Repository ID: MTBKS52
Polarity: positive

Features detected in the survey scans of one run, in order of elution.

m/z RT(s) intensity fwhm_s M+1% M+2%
114.973 178 1.2e1 7 - -
128.951 178 3.3e1 6 - -
143.955 178 1.0e1 4 - -
111.023 179 2.9e1 15 - -
112.015 179 1.6e1 14 - -
116.070 179 1.1e1 4 - -
358.196 179 1.1e1 5 - -
100.507 180 7.1e0 3 - -
146.067 181 1.0e1 3 - -
155.005 181 1.0e1 4 - -
130.015 181 6.2e0 5 - -
114.976 182 1.0e1 7 - -
468.180 182 7.1e0 5 - -
294.636 183 1.5e1 2 - -
128.952 185 3.7e1 4 - -
433.246 186 6.1e0 3 - -
110.019 187 1.2e1 12 - -
156.967 187 8.1e0 4 - -
157.088 188 1.2e1 3 - -
100.511 188 1.1e1 6 - -
155.002 189 1.1e1 3 - -
186.960 190 3.3e1 10 - -
158.007 190 1.3e1 8 - -
130.012 190 6.1e0 3 - -
114.978 191 1.3e1 9 - -
159.972 191 1.2e1 3 - -
221.089 191 8.1e0 3 - -
146.064 192 4.8e1 3 - -
171.993 192 1.1e1 5 - -
115.965 192 1.1e1 7 - -
319.128 193 6.1e0 3 - -
406.140 193 4.7e1 3 - -
165.058 193 2.0e1 3 - -
169.985 194 1.3e1 6 - -
145.935 194 1.3e1 4 - -
530.256 195 1.4e1 4 - -
166.081 195 1.1e1 3 - -
467.219 195 8.8e0 3 - -
158.005 196 1.5e1 9 - -
743.214 196 1.7e1 4 44 -
342.214 197 2.3e1 3 - -
417.256 198 8.1e0 5 - -
383.102 199 2.5e1 4 - -
110.018 199 1.0e1 4 - -
127.038 199 6.5e0 3 - -
139.030 199 6.1e0 4 - -
303.882 199 6.1e0 4 - -
259.117 199 1.2e1 5 - -
100.509 199 9.1e0 7 - -
111.021 200 3.3e1 35 - -
758.218 200 2.0e1 3 - -
156.966 200 6.9e0 3 - -
102.097 200 1.4e1 4 - -
115.966 201 1.4e1 8 - -
459.190 202 1.3e1 4 - -
130.009 202 7.1e0 6 - -
117.959 202 9.1e0 4 - -
581.165 203 3.4e1 2 - -
347.138 203 1.3e1 3 - -
112.017 203 1.3e1 6 - -
438.035 204 1.4e1 3 - -
102.092 204 7.1e0 3 - -
141.000 205 6.0e0 6 - -
339.112 205 1.8e1 3 - -
503.216 205 1.2e1 3 - -
186.962 207 3.3e1 5 - -
599.162 207 1.5e1 4 - -
158.008 207 1.5e1 3 - -
112.958 208 7.1e0 5 - -
100.511 209 9.1e0 5 - -
582.174 209 6.1e0 6 - -
488.255 209 5.1e0 4 - -
473.265 210 2.0e1 4 - -
114.975 210 1.1e1 8 - -
341.138 211 1.3e1 2 - -
151.045 211 7.1e0 4 - -
141.960 211 3.9e1 7 - -
186.957 212 3.1e1 9 - -
241.888 212 7.1e0 5 - -
347.138 213 4.1e1 3 - -
116.069 213 7.3e0 11 - -
117.092 213 4.1e1 3 - -
595.303 213 2.5e1 4 - -
130.011 213 6.1e0 5 - -
457.115 214 4.9e1 5 - -
458.106 214 1.3e1 3 - -
156.967 214 1.2e1 4 - -
111.981 215 1.3e1 4 - -
117.943 215 8.8e0 5 - -
158.005 215 1.2e1 5 - -
272.520 215 5.1e0 4 - -
634.073 216 4.8e1 3 - -
724.059 216 1.5e1 3 - -
263.146 216 1.2e1 4 - -
598.156 216 1.0e1 4 - -
603.134 216 3.5e1 3 - -
182.980 216 9.1e0 4 - -
682.071 217 1.2e1 3 - -
406.179 217 1.2e1 3 - -
110.019 217 1.0e1 6 - -
143.964 217 9.6e0 5 - -
100.512 217 7.1e0 5 - -
465.096 218 7.1e0 4 - -
437.186 218 3.0e1 8 - -
130.158 218 2.8e1 6 - -
169.974 218 7.4e0 5 - -
727.217 219 4.4e1 3 - -
178.067 219 1.9e1 4 - -
171.993 219 1.0e1 8 - -
179.066 219 7.4e0 2 - -
295.167 220 5.0e1 3 - -
155.001 220 1.3e1 5 - -
102.092 220 1.2e1 6 - -
159.962 220 9.1e0 4 - -
141.963 220 4.6e1 22 - -
191.142 220 3.2e1 3 - -
521.037 221 6.1e0 3 - -
201.015 221 7.1e0 4 - -
186.959 222 2.9e1 7 - -
583.177 222 2.6e1 4 - -
276.133 222 9.6e0 3 - -
402.168 223 1.7e1 3 - -
102.011 223 6.1e0 5 - -
111.983 223 1.4e1 4 - -
420.260 224 3.9e1 3 - -
115.966 224 1.6e1 12 - -
110.017 224 1.1e1 6 - -
130.006 224 1.1e1 7 - -
182.991 224 7.1e0 2 - -
128.954 225 4.7e1 40 - -
111.021 225 3.6e1 9 - -
114.974 225 1.2e1 8 - -
461.117 227 2.2e1 4 - -
565.142 227 1.8e1 5 - -
433.126 227 9.1e0 4 - -
1794.344 227 4.1e1 3 143 -
724.074 227 2.1e1 4 - -
1213.213 227 1.3e1 3 - -
1217.227 228 4.6e1 3 - -
614.157 228 4.3e1 5 - -
581.392 228 3.6e1 5 - -
585.528 228 2.7e1 4 - -
924.651 228 2.5e1 6 - -
1184.271 228 1.6e1 3 - -
1798.368 228 1.4e1 3 - -
102.096 228 9.1e0 7 - -
338.556 228 3.3e1 5 - -
580.612 228 2.5e1 5 - -
634.561 228 2.3e1 6 - -
607.110 228 1.7e1 3 - -
685.060 229 9.1e0 3 - -
158.011 229 1.2e1 4 - -
629.143 230 1.3e1 5 - -
619.101 230 2.9e1 5 - -
473.255 230 2.1e1 3 - -
436.182 230 1.5e1 3 - -
564.155 231 4.8e1 4 - -
614.150 231 3.2e1 3 - -
407.179 231 2.9e1 5 - -
986.314 231 1.7e1 3 - -
593.099 231 1.1e1 4 - -
1199.229 232 4.4e1 2 - -
599.610 232 2.7e1 3 - -
302.210 232 1.9e1 3 - -
143.123 232 7.1e0 2 - -
1183.242 232 4.4e1 5 83 44
1147.309 232 3.8e1 2 - -
618.077 232 2.6e1 3 - -
600.122 233 3.2e1 4 70 -
1229.248 234 3.0e1 2 - -
1175.303 234 2.5e1 2 - -
633.140 235 3.8e1 3 - -
524.164 235 2.6e1 4 - -
675.789 236 8.1e0 3 - -
639.135 236 8.1e0 4 - -
158.004 237 1.6e1 8 - -
666.739 237 8.1e0 3 - -
640.272 238 3.5e1 7 - -
139.992 238 9.1e0 6 - -
111.020 239 3.1e1 12 - -
338.068 239 2.4e1 5 - -
130.969 239 4.9e1 7 - -
133.112 241 1.1e1 3 - -
176.968 241 5.5e0 4 - -
102.015 241 7.1e0 3 - -
371.203 242 2.1e1 4 - -
173.128 242 1.7e1 3 - -
111.980 242 1.3e1 5 - -
100.511 242 9.1e0 4 - -
102.093 243 9.1e0 4 - -
1151.295 243 3.2e1 3 - -
620.079 244 1.9e1 5 - -
959.143 245 3.9e1 4 - -
1406.185 245 4.3e1 2 - -
732.044 245 3.9e1 3 - -
478.560 245 2.3e1 4 - -
436.009 246 2.9e1 4 - -
613.163 246 2.3e1 4 - -
112.012 247 1.3e1 5 - -
330.555 249 3.8e1 5 - -
592.611 249 3.3e1 5 - -
1747.358 249 2.5e1 3 - -
667.081 249 1.2e1 2 - -
610.269 249 4.4e1 3 - -
603.110 249 2.8e1 4 - -
900.640 249 1.9e1 4 - -
111.981 249 1.4e1 3 - -
659.101 250 2.6e1 5 - -
551.141 250 2.0e1 3 - -
331.554 250 1.7e1 5 - -
580.153 250 1.2e1 5 - -
666.077 250 9.3e0 5 - -
664.082 251 5.0e1 5 - -
310.044 251 1.8e1 4 - -
181.051 251 4.3e1 3 - -
115.966 251 1.0e1 14 - -
564.138 251 8.1e0 4 - -
373.240 252 1.2e1 4 - -
130.968 252 4.3e1 11 - -
159.965 252 1.1e1 6 - -
665.092 253 2.8e1 2 - -
186.962 253 2.7e1 4 - -
635.132 253 1.6e1 2 - -
627.140 253 7.1e0 4 - -
111.020 253 2.7e1 6 - -
128.955 254 3.7e1 28 - -
610.259 254 2.8e1 4 - -
593.151 254 2.7e1 4 - -
581.160 254 2.4e1 4 - -
592.273 254 1.1e1 3 - -
612.168 255 2.1e1 3 - -
145.934 255 7.5e0 8 - -
449.104 256 4.2e1 3 - -
143.966 256 8.1e0 12 - -
618.152 256 2.2e1 5 - -
1836.391 257 2.4e1 3 - -
648.595 257 2.2e1 4 - -
600.606 257 1.4e1 3 - -
945.144 257 1.4e1 3 - -
552.327 257 4.5e1 2 - -
1246.249 257 2.3e1 3 - -
536.234 258 4.1e1 3 - -
325.042 258 2.2e1 5 - -
634.122 258 1.2e1 3 - -
604.089 258 8.1e0 6 - -
694.083 258 1.6e1 3 - -
111.985 258 1.3e1 6 - -
610.140 258 8.4e0 3 - -
918.358 259 1.2e1 9 - -
577.156 260 3.5e1 3 - -
610.288 260 1.3e1 4 - -
579.179 260 3.6e1 2 - -
171.995 260 9.1e0 5 - -
186.961 261 3.1e1 3 - -
537.249 261 1.2e1 3 - -
816.252 261 9.1e0 2 - -
609.298 262 1.1e1 5 - -
105.035 262 3.4e1 3 - -
139.994 262 8.1e0 4 - -
197.084 263 4.3e1 2 - -
128.953 263 3.2e1 3 - -
427.042 263 2.0e1 4 - -
158.001 263 1.1e1 5 - -
111.986 263 1.1e1 4 - -
1383.379 264 1.1e1 2 - -
1544.411 264 2.1e1 2 - -
813.155 264 1.1e1 5 - -
841.128 265 5.0e1 3 - -
1412.379 265 3.8e1 2 - -
1465.299 265 2.9e1 3 - -
792.220 265 1.1e1 4 - -
449.116 265 1.0e1 6 - -
624.888 265 4.7e1 3 - -
840.123 265 3.9e1 5 - -
340.062 265 2.7e1 4 - -
559.054 265 2.1e1 3 - -
219.107 266 4.1e1 3 - -
577.159 266 2.5e1 5 - -
373.233 266 2.1e1 5 - -
149.951 266 6.1e0 5 - -
202.096 267 2.8e1 3 - -
110.022 267 1.5e1 3 - -
186.962 268 3.4e1 5 - -
580.169 268 2.2e1 6 - -
536.223 269 4.4e1 4 - -
736.757 269 3.8e1 4 - -
772.213 269 3.4e1 3 - -
581.141 269 1.7e1 3 - -
128.953 270 4.1e1 5 - -
737.401 270 2.8e1 5 - -
374.235 270 2.6e1 3 - -
804.106 270 6.1e0 4 - -
802.233 271 3.1e1 3 - -
682.145 271 4.7e1 5 - -
611.155 271 3.7e1 8 - -
777.098 271 3.5e1 4 - -
597.177 271 2.7e1 6 - -
686.140 271 2.7e1 4 - -
114.973 271 8.4e0 3 - -
177.058 271 7.1e0 5 - -
110.023 272 1.3e1 6 - -
611.169 272 4.3e1 8 - -
115.964 272 1.2e1 4 - -
679.320 273 6.1e0 4 - -
401.159 273 5.1e0 5 - -
480.238 273 2.8e1 4 - -
280.180 273 2.7e1 4 - -
772.052 273 1.0e1 4 - -
648.085 273 6.1e0 4 - -
141.963 274 5.1e1 5 - -
578.178 275 1.6e1 3 - -
171.992 275 1.2e1 5 - -
788.227 276 5.0e1 6 - -
128.956 276 4.5e1 14 - -
112.017 276 1.8e1 9 - -
157.136 276 1.1e1 3 - -
102.014 276 7.1e0 9 - -
156.970 276 1.5e1 4 - -
461.770 277 4.9e1 3 - -
114.977 277 9.6e0 3 - -
755.174 277 9.1e0 3 - -
639.149 278 1.1e1 3 - -
359.157 278 3.6e1 6 - -
233.086 278 3.2e1 3 - -
437.998 278 2.5e1 3 - -
670.172 279 4.7e1 3 - -
137.064 279 4.4e1 3 - -
175.081 279 1.3e1 3 - -
544.203 279 1.3e1 3 - -
102.014 279 7.1e0 9 - -
539.223 279 4.1e1 3 - -
184.992 279 7.1e0 4 - -
343.149 280 1.1e1 4 - -
182.994 280 8.4e0 4 - -
625.174 281 4.3e1 4 - -
596.168 281 3.9e1 4 - -
289.989 281 2.1e1 4 - -
111.988 283 1.6e1 5 - -
756.295 283 1.3e1 5 - -
755.275 283 1.2e1 3 - -
128.951 283 4.2e1 8 - -
625.183 283 2.7e1 8 - -
316.048 283 2.0e1 3 - -
759.217 283 1.6e1 5 - -
371.156 283 1.3e1 3 - -
100.509 283 1.2e1 31 - -
735.909 284 3.1e1 6 - -
558.182 284 2.2e1 3 - -
112.022 284 1.7e1 6 - -
129.133 284 9.1e0 3 - -
110.019 285 1.6e1 9 - -
344.257 286 2.3e1 3 - -
171.997 286 1.3e1 4 - -
114.976 286 1.2e1 11 - -
578.155 287 2.7e1 8 - -
756.354 287 1.3e1 4 - -
115.968 287 1.2e1 5 - -
102.094 288 8.1e0 9 - -
158.009 288 2.0e1 6 - -
169.981 288 1.2e1 7 - -
112.015 289 1.8e1 10 - -
821.227 289 9.9e0 3 - -
171.987 289 7.1e0 5 - -
147.046 290 4.9e1 3 - -
408.238 290 8.9e0 3 - -
679.097 290 2.4e1 3 - -
1625.367 291 4.5e1 3 - -
812.666 291 3.4e1 3 - -
801.664 291 2.8e1 2 - -
429.090 291 1.5e1 4 - -
1572.426 291 4.4e1 3 - -
1511.429 291 4.3e1 3 - -
798.170 291 3.7e1 4 71 -
783.182 291 3.0e1 2 - -
813.186 291 2.7e1 6 - -
1293.374 291 2.7e1 2 - -
1599.370 291 9.1e0 4 - -
1263.349 292 3.9e1 4 - -
829.122 292 1.9e1 4 - -
211.126 292 1.8e1 4 - -
1544.445 292 1.4e1 3 - -
1564.347 292 3.1e1 4 100 -
112.018 292 1.8e1 6 - -
870.134 292 1.4e1 3 - -
413.067 293 3.9e1 4 39 -
787.214 293 1.4e1 8 - -
770.201 293 3.8e1 3 - -
785.163 293 2.7e1 3 - -
626.292 293 9.0e0 3 - -
648.081 294 3.3e1 3 - -
607.181 295 1.7e1 3 - -
159.964 295 9.1e0 7 - -
158.005 296 2.3e1 4 - -
169.982 296 1.4e1 5 - -
677.210 296 4.6e1 2 - -
596.171 296 3.4e1 5 - -
366.211 296 2.0e1 3 - -
100.514 296 1.0e1 5 - -
581.158 297 3.3e1 4 - -
251.192 298 1.0e1 7 - -
